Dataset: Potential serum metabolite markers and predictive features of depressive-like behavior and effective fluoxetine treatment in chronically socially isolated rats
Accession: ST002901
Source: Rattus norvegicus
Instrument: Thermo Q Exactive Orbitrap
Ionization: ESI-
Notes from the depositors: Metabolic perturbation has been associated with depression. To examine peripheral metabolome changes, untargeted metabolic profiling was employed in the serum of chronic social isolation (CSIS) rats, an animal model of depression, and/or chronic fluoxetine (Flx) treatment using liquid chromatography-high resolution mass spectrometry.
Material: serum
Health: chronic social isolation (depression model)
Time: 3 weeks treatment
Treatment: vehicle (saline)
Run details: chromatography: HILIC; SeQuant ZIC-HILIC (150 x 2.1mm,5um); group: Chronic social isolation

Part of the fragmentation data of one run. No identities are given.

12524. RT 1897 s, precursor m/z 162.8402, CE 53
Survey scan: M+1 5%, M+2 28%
<peaks>
- 53.0179   200
- 61.9883   312
- 66.9252   235
- 88.8969   271
- 144.0069   252
- 162.8401   1000
</peaks>

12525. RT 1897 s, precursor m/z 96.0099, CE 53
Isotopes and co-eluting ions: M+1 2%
<peaks>
- 50.0034   564
- 68.0142   1000
- 91.9753   857
- 96.0099   489
</peaks>

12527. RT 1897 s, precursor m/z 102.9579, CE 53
<peaks>
- 52.1717   732
- 60.3563   763
- 65.9023   924
- 66.3455   785
- 88.2301   1000
- 90.9996   959
</peaks>

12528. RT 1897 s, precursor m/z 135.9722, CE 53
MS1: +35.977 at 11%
<peaks>
- 52.8905   819
- 70.0191   1000
- 70.2286   890
- 75.8528   829
- 76.8482   938
</peaks>

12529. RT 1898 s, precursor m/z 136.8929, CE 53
<peaks>
- 71.3160   460
- 74.3954   436
- 76.9369   438
- 93.0352   1000
- 131.4830   449
</peaks>

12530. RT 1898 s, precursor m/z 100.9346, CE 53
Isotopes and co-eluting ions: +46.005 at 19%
<peaks>
- 53.7285   987
- 62.5683   1000
</peaks>

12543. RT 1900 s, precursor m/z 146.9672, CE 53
<peaks>
- 61.9883   1000
</peaks>

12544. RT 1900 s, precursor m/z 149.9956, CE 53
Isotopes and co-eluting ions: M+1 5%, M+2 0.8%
<peaks>
- 51.9783   265
- 60.8960   322
- 106.0064   547
- 149.9958   1000
</peaks>

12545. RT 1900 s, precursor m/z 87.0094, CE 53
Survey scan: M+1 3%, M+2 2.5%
<peaks>
- 58.7837   909
- 76.7938   1000
- 87.0095   906
</peaks>

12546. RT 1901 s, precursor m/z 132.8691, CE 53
<peaks>
- 79.7776   215
- 92.2600   224
- 121.2225   212
- 124.6885   233
- 132.8690   1000
</peaks>

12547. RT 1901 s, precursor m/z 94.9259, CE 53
<peaks>
- 51.4693   1000
- 51.5504   869
- 61.5995   887
- 63.4081   930
- 69.1667   887
- 91.1514   959
</peaks>

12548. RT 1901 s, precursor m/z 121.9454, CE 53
<peaks>
- 52.6649   93
- 59.9148   94
- 61.9883   1000
- 83.1308   108
</peaks>

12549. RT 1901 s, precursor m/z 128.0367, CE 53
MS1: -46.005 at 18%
<peaks>
- 67.6701   812
- 69.7300   694
- 78.7903   948
- 80.1608   828
- 94.3545   822
- 98.2533   827
- 128.0371   1000
</peaks>

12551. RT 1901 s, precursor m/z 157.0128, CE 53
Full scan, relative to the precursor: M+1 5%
<peaks>
- 71.0677   590
- 89.0248   1000
- 97.9900   600
- 122.1225   650
</peaks>

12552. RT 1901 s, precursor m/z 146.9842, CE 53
<peaks>
- 56.4778   21
- 59.7512   25
- 61.9883   1000
</peaks>

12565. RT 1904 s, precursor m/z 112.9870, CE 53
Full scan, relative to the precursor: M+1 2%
<peaks>
- 52.5333   82
- 66.3526   69
- 68.9957   1000
- 73.6242   74
- 86.9108   89
</peaks>

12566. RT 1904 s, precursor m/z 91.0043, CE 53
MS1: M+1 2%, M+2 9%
<peaks>
- 77.4922   993
- 87.9526   1000
</peaks>

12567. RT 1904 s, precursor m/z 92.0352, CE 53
<peaks>
- 65.7175   128
- 74.8662   153
- 92.0352   1000
</peaks>

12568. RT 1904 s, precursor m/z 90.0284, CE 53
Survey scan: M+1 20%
<peaks>
- 53.6970   281
- 55.8987   261
- 57.4396   269
- 65.6917   276
- 90.0287   1000
</peaks>

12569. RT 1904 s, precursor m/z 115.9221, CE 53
<peaks>
- 54.4120   801
- 59.7061   847
- 69.0245   1000
</peaks>

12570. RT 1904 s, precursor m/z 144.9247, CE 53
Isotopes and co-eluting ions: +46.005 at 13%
<peaks>
- 55.2703   1000
- 60.1787   825
- 69.8978   822
- 75.2670   713
- 82.5770   774
- 85.4449   778
- 94.7738   893
- 123.7655   847
</peaks>

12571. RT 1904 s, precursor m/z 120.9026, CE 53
<peaks>
- 52.8087   734
- 58.4443   893
- 65.4655   937
- 71.5875   901
- 71.9136   1000
- 75.1748   925
- 102.8458   954
</peaks>

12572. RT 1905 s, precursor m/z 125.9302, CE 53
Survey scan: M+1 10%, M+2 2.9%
<peaks>
- 57.7489   584
- 71.0069   578
- 78.4087   534
- 99.2970   588
- 125.9300   1000
</peaks>

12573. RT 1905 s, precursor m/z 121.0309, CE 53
<peaks>
- 50.2483   531
- 60.8264   551
- 70.4678   637
- 86.5845   630
- 89.8381   610
- 121.0309   1000
</peaks>

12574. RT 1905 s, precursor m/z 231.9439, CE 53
<peaks>
- 61.9883   1000
- 68.0606   766
- 108.9955   716
- 125.0284   741
</peaks>

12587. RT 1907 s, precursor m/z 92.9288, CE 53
<peaks>
- 51.1981   432
- 56.1575   510
- 59.6450   493
- 83.1271   477
- 92.9292   1000
</peaks>

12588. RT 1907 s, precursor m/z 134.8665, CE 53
<peaks>
- 56.9175   157
- 97.0407   190
- 99.9269   456
- 134.8669   1000
</peaks>

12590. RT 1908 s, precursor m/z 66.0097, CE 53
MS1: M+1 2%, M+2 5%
<peaks>
- 53.6529   43
- 59.6859   41
- 60.3768   43
- 66.0098   1000
</peaks>

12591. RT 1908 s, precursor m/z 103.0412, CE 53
<peaks>
- 50.4314   660
- 51.7709   579
- 52.5711   633
- 54.1214   647
- 56.1803   604
- 58.0313   641
- 59.8269   576
- 60.6213   602
- 68.6563   668
- 76.5535   748
- 79.7670   864
- 83.1678   658
- 89.1951   684
- 91.2242   650
- 91.9765   1000
</peaks>

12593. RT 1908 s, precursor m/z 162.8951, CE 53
<peaks>
- 55.4071   911
- 57.5630   844
- 59.3909   777
- 65.2228   815
- 66.5413   939
- 67.5286   764
- 69.7410   784
- 71.5091   764
- 71.6728   792
- 72.6383   883
- 77.6017   900
- 100.1626   1000
- 131.8870   895
- 151.0331   952
- 158.3172   954
</peaks>

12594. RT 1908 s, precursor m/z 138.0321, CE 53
<peaks>
- 56.2011   690
- 84.5342   859
- 98.1733   1000
- 119.2604   931
</peaks>

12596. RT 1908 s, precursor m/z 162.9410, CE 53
<peaks>
- 61.9881   1000
- 67.2962   755
- 71.4851   871
- 81.3368   920
- 93.0258   832
- 98.8214   842
- 112.5499   893
- 131.7346   935
</peaks>

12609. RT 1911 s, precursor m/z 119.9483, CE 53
<peaks>
- 61.4311   37
- 61.9883   1000
- 63.3634   37
- 67.1949   45
- 97.3826   45
</peaks>

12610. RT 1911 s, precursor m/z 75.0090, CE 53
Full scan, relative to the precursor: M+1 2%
<peaks>
- 57.6731   390
- 58.0782   346
- 75.0090   1000
</peaks>

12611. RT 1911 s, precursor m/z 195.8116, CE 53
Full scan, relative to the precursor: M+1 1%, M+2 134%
<peaks>
- 50.6883   400
- 64.8053   517
- 74.4331   442
- 84.8043   491
- 91.9196   461
- 97.6424   501
- 106.2649   528
- 160.8428   1000
- 164.5025   521
</peaks>

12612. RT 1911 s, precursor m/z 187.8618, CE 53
<peaks>
- 61.9884   1000
- 80.0610   749
- 80.0656   645
- 141.8698   951
- 163.8171   773
- 166.1729   751
- 168.8093   722
</peaks>

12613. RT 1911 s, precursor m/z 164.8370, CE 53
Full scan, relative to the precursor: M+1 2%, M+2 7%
<peaks>
- 58.5697   692
- 61.9445   633
- 66.4312   571
- 66.6454   759
- 69.5060   640
- 91.9759   1000
- 109.1320   683
- 115.2084   702
</peaks>

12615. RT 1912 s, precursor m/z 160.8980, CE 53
<peaks>
- 50.6019   772
- 69.3745   1000
- 76.7115   808
- 91.9770   957
- 97.6769   866
- 129.0393   837
</peaks>

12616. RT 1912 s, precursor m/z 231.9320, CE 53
<peaks>
- 61.9883   1000
- 85.0146   699
- 142.8262   735
- 175.0605   769
- 225.9533   778
</peaks>

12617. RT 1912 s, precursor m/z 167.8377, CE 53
<peaks>
- 55.6801   298
- 75.3056   313
- 131.7250   337
- 132.8696   1000
</peaks>

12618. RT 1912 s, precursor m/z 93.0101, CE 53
<peaks>
- 65.0145   902
- 75.2431   499
- 79.6096   524
- 93.0105   1000
</peaks>

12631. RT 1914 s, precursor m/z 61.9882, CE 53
<peaks>
- 61.9883   1000
</peaks>

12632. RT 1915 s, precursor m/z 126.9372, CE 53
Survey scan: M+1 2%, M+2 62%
<peaks>
- 58.3682   292
- 71.4258   362
- 77.5187   327
- 82.8987   327
- 82.9467   1000
- 114.2168   383
- 117.1929   358
</peaks>

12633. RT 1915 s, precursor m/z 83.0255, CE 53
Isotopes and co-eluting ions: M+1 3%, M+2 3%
<peaks>
- 53.1092   282
- 67.0098   324
- 74.3418   297
- 83.0256   1000
</peaks>

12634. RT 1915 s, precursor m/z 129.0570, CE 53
<peaks>
- 55.1961   293
- 84.9437   1000
- 110.9039   435
- 112.5211   395
- 124.3772   349
</peaks>

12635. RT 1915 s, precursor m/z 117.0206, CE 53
<peaks>
- 51.2868   120
- 57.1795   128
- 58.7882   125
- 73.0298   208
- 80.5455   158
- 99.9270   1000
</peaks>

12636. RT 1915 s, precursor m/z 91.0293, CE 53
<peaks>
- 55.3354   868
- 57.1987   979
- 70.5353   997
- 87.4840   1000
</peaks>

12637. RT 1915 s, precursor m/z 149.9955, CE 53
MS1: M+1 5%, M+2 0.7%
<peaks>
- 56.4854   776
- 74.8035   788
- 76.9919   765
- 84.3178   860
- 134.7101   1000
</peaks>

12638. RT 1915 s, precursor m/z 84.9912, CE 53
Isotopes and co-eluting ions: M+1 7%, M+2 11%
<peaks>
- 57.5516   877
- 59.8823   815
- 63.5966   925
- 70.2699   868
- 75.6905   1000
</peaks>

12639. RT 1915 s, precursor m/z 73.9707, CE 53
<peaks>
- 56.0873   961
- 58.4571   1000
</peaks>

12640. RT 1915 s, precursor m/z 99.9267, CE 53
<peaks>
- 51.4158   484
- 51.4452   468
- 58.9445   464
- 79.7691   585
- 91.9769   559
- 99.9267   1000
</peaks>

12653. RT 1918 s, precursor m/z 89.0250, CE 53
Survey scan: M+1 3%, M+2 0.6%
<peaks>
- 50.6808   10
- 61.2240   10
- 71.0138   52
- 76.2787   10
- 79.4193   11
- 87.0091   22
- 89.0251   1000
</peaks>

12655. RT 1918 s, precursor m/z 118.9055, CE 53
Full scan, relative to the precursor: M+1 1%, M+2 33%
<peaks>
- 53.5596   863
- 73.5703   905
- 76.1544   821
- 77.7335   837
- 91.9739   1000
</peaks>

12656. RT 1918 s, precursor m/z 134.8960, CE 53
<peaks>
- 55.9188   120
- 63.9097   136
- 99.9269   274
- 134.8962   1000
</peaks>

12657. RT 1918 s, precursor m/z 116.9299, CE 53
<peaks>
- 65.0457   142
- 73.0299   185
- 75.0865   150
- 99.9267   945
- 116.9301   1000
</peaks>

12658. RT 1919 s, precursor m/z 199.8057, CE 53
<peaks>
- 58.7529   776
- 60.1063   693
- 65.2699   854
- 68.0168   853
- 69.4158   729
- 125.8196   1000
- 164.8377   913
</peaks>

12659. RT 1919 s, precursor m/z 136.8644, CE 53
<peaks>
- 60.2179   1000
</peaks>

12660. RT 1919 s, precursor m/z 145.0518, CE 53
<peaks>
- 53.2751   806
- 55.2257   750
- 55.7684   788
- 75.5541   875
- 77.4038   884
- 78.6895   863
- 81.0397   928
- 86.9863   1000
- 104.8076   877
- 117.7204   843
- 123.2716   918
- 124.0180   885
- 141.7774   911
</peaks>

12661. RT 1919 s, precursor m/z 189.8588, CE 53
<peaks>
- 50.2607   907
- 52.1421   987
- 52.4473   863
- 53.6134   862
- 69.7025   881
- 73.4796   986
- 77.2642   977
- 78.0251   1000
- 109.1285   972
</peaks>

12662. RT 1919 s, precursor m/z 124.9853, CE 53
<peaks>
- 51.1041   503
- 55.9709   556
- 61.9884   1000
- 70.7957   580
- 93.4439   540
</peaks>
